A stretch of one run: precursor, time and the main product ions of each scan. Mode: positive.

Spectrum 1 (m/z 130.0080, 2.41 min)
mz_values = [57.071, 78.998, 88.953, 97.008, 102.014, 102.022, 102.849, 110.942, 120.024, 130.008]
intensity_values = [3, 42, 9, 100, 9, 6, 3, 3, 44, 12]

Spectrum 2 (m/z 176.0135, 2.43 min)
mz_values = [78.998, 88.953, 97.008, 106.992, 116.977, 118.086, 125.003, 130.017, 158.003, 176.014]
intensity_values = [8, 2, 14, 82, 4, 4, 100, 4, 54, 20]

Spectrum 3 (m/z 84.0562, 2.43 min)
mz_values = [56.050, 66.047, 72.028, 75.991, 84.056]
intensity_values = [10, 5, 6, 4, 100]

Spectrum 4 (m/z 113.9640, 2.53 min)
mz_values = [69.071, 72.938, 73.047, 79.055, 90.948, 91.058, 96.081, 113.964]
intensity_values = [2, 100, 38, 4, 30, 49, 2, 18]

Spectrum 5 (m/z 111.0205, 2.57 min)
mz_values = [55.019, 55.055, 56.966, 70.013, 79.000, 79.018, 83.050, 83.061, 88.005, 97.010]
intensity_values = [2, 2, 4, 3, 13, 6, 3, 3, 100, 21]

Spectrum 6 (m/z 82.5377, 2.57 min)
mz_values = [55.055, 62.025, 71.030, 80.035]
intensity_values = [7, 34, 100, 4]

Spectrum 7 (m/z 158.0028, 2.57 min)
mz_values = [54.948, 70.942, 78.998, 95.974, 97.008, 106.992, 111.969, 125.003, 129.979, 139.963]
intensity_values = [7, 14, 9, 17, 18, 65, 100, 93, 22, 8]

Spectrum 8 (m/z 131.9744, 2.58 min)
mz_values = [80.993, 90.904, 93.931, 95.866, 99.004, 104.009, 122.020, 131.975]
intensity_values = [7, 11, 4, 3, 42, 15, 100, 6]

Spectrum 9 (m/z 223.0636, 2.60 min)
mz_values = [85.975, 109.102, 128.951, 149.023, 176.972, 176.980, 177.055, 199.997, 204.928, 223.064]
intensity_values = [18, 21, 18, 97, 26, 25, 41, 100, 25, 99]

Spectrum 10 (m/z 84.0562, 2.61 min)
mz_values = [56.050, 58.018, 71.986, 84.056]
intensity_values = [11, 3, 4, 100]

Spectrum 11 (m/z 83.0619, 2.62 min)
mz_values = [51.944, 56.050, 58.899, 64.919, 72.029]
intensity_values = [38, 100, 34, 33, 61]

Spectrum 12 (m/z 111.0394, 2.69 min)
mz_values = [55.055, 56.966, 60.045, 69.045, 79.000, 79.019, 83.061, 88.005, 97.010, 101.026]
intensity_values = [3, 7, 3, 3, 9, 10, 4, 100, 14, 3]

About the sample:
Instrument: Q Exactive
This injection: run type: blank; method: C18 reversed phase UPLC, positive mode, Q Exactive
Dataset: Massive Cotton pos gutcontent faeces
MassIVE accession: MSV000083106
